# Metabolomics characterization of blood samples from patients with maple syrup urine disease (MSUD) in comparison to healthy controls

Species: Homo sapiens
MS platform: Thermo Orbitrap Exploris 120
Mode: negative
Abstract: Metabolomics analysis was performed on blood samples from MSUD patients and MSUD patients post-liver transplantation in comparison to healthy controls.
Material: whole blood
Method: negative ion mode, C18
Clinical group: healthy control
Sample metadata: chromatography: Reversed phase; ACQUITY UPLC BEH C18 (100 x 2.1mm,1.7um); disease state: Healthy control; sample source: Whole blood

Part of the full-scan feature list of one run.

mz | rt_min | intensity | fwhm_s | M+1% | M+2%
421.2233 | 1.87 | 1.1e5 | 2 | - | -
266.8886 | 1.87 | 7.6e4 | 2 | - | -
397.2596 | 1.87 | 7.4e4 | 13 | - | -
160.9312 | 1.87 | 7.0e4 | 11 | - | -
181.1234 | 1.87 | 2.6e5 | 2 | - | -
592.2895 | 1.87 | 2.5e5 | 6 | 33 | -
267.1238 | 1.87 | 2.3e5 | 2 | - | -
271.1915 | 1.87 | 2.3e5 | 2 | - | -
265.1446 | 1.87 | 1.9e5 | 2 | - | -
397.2055 | 1.87 | 9.3e4 | 2 | - | -
670.3019 | 1.87 | 8.9e4 | 3 | - | -
343.1300 | 1.87 | 8.2e4 | 3 | - | -
264.8909 | 1.87 | 8.1e4 | 2 | - | -
230.9388 | 1.87 | 7.8e4 | 18 | - | -
650.3314 | 1.87 | 7.1e4 | 11 | - | -
325.2022 | 1.88 | 2.5e5 | 10 | - | -
202.9499 | 1.88 | 1.3e5 | 18 | - | -
602.3121 | 1.88 | 1.1e5 | 5 | - | -
165.0557 | 1.88 | 6.4e4 | 2 | - | -
279.1602 | 1.88 | 5.6e4 | 11 | - | -
325.1293 | 1.88 | 5.0e4 | 2 | - | -
239.0673 | 1.88 | 1.2e5 | 3 | - | -
270.2075 | 1.88 | 7.8e4 | 2 | - | -
155.1078 | 1.88 | 6.9e4 | 8 | - | -
160.9319 | 1.88 | 6.7e4 | 2 | - | -
143.1078 | 1.89 | 1.3e5 | 3 | - | -
550.2793 | 1.89 | 1.1e5 | 10 | 37 | -
469.1360 | 1.89 | 1.0e5 | 4 | - | -
251.0959 | 1.89 | 9.6e4 | 2 | - | -
229.1809 | 1.89 | 8.4e4 | 4 | - | -
219.9582 | 1.89 | 7.1e4 | 13 | - | -
652.3473 | 1.89 | 5.6e4 | 5 | - | -
395.2439 | 1.89 | 5.4e5 | 5 | 26 | -
362.9697 | 1.89 | 3.4e5 | 2 | - | -
318.9799 | 1.89 | 3.3e5 | 2 | - | -
349.2021 | 1.89 | 2.6e5 | 10 | - | -
175.9512 | 1.89 | 2.1e5 | 16 | - | -
234.0644 | 1.89 | 2.0e5 | 2 | 25 | -
273.1345 | 1.89 | 1.4e5 | 3 | - | -
179.1078 | 1.89 | 1.1e5 | 4 | - | -
375.2176 | 1.89 | 9.3e4 | 7 | - | -
271.1551 | 1.89 | 6.9e4 | 14 | - | -
293.1759 | 1.90 | 7.5e5 | 2 | 19 | -
369.1741 | 1.90 | 5.0e5 | 2 | 21 | -
287.1501 | 1.90 | 4.0e5 | 3 | 21 | -
630.3068 | 1.90 | 1.4e5 | 3 | 53 | -
327.0543 | 1.90 | 8.1e4 | 5 | - | -
283.1094 | 1.90 | 7.6e4 | 6 | - | -
89.0244 | 1.90 | 4.8e5 | 8 | - | -
427.2338 | 1.90 | 2.9e5 | 6 | 28 | -
167.1441 | 1.90 | 1.5e5 | 2 | - | -
497.1487 | 1.90 | 1.1e5 | 10 | - | -
305.1430 | 1.90 | 6.6e4 | 2 | - | -
295.1552 | 1.90 | 5.8e4 | 10 | - | -
439.2332 | 1.90 | 5.1e4 | 3 | - | -
167.1078 | 1.91 | 2.9e5 | 3 | - | -
514.2845 | 1.91 | 2.4e5 | 2 | 36 | -
354.2369 | 1.91 | 1.5e5 | 4 | - | -
267.1602 | 1.91 | 1.2e5 | 8 | - | -
245.1547 | 1.91 | 8.6e4 | 2 | - | -
394.9758 | 1.91 | 8.2e4 | 2 | - | -
309.1709 | 1.91 | 7.9e4 | 5 | - | -
207.1390 | 1.91 | 7.3e4 | 1 | - | -
564.2272 | 1.91 | 6.2e4 | 2 | - | -
212.1373 | 1.91 | 5.8e4 | 3 | - | -
483.1517 | 1.91 | 3.9e5 | 3 | 26 | 11
164.0717 | 1.91 | 2.6e5 | 3 | - | -
540.9447 | 1.91 | 1.3e5 | 9 | - | -
641.0908 | 1.91 | 7.7e4 | 43 | - | -
303.9612 | 1.91 | 7.3e4 | 35 | - | -
387.1480 | 1.91 | 1.6e5 | 2 | - | -
413.2181 | 1.91 | 1.0e5 | 4 | - | -
395.2249 | 1.91 | 9.0e4 | 6 | - | -
596.3206 | 1.91 | 6.7e4 | 5 | - | -
350.9401 | 1.91 | 5.3e4 | 5 | - | -
389.1452 | 1.91 | 5.1e4 | 2 | - | -
610.3363 | 1.92 | 2.3e5 | 5 | 34 | -
680.0355 | 1.92 | 1.7e5 | 2 | - | -
574.2789 | 1.92 | 1.3e5 | 6 | 32 | -
283.1916 | 1.92 | 1.2e5 | 5 | - | -
541.2049 | 1.92 | 9.9e4 | 3 | - | -
495.1692 | 1.92 | 9.3e4 | 8 | - | -
201.1496 | 1.92 | 8.9e4 | 5 | - | -
329.1971 | 1.92 | 7.9e4 | 5 | - | -
350.2054 | 1.92 | 7.5e4 | 9 | - | -
242.0702 | 1.92 | 6.3e4 | 4 | - | -
218.9581 | 1.92 | 4.5e5 | 16 | - | -
451.1431 | 1.92 | 3.1e5 | 6 | 24 | -
227.1653 | 1.92 | 2.2e5 | 7 | - | -
673.1866 | 1.92 | 2.0e5 | 2 | 49 | -
385.1324 | 1.92 | 1.9e5 | 2 | - | -
307.1893 | 1.92 | 1.5e5 | 2 | - | -
478.1985 | 1.92 | 1.3e5 | 2 | - | -
295.1915 | 1.92 | 1.2e5 | 8 | 27 | -
417.1556 | 1.92 | 1.2e5 | 5 | - | -
581.2410 | 1.92 | 9.5e4 | 2 | - | -
477.1769 | 1.92 | 8.4e4 | 3 | - | -
495.1515 | 1.92 | 7.8e4 | 6 | - | -
369.0511 | 1.92 | 7.1e4 | 2 | - | -
286.2024 | 1.92 | 5.3e4 | 2 | - | -
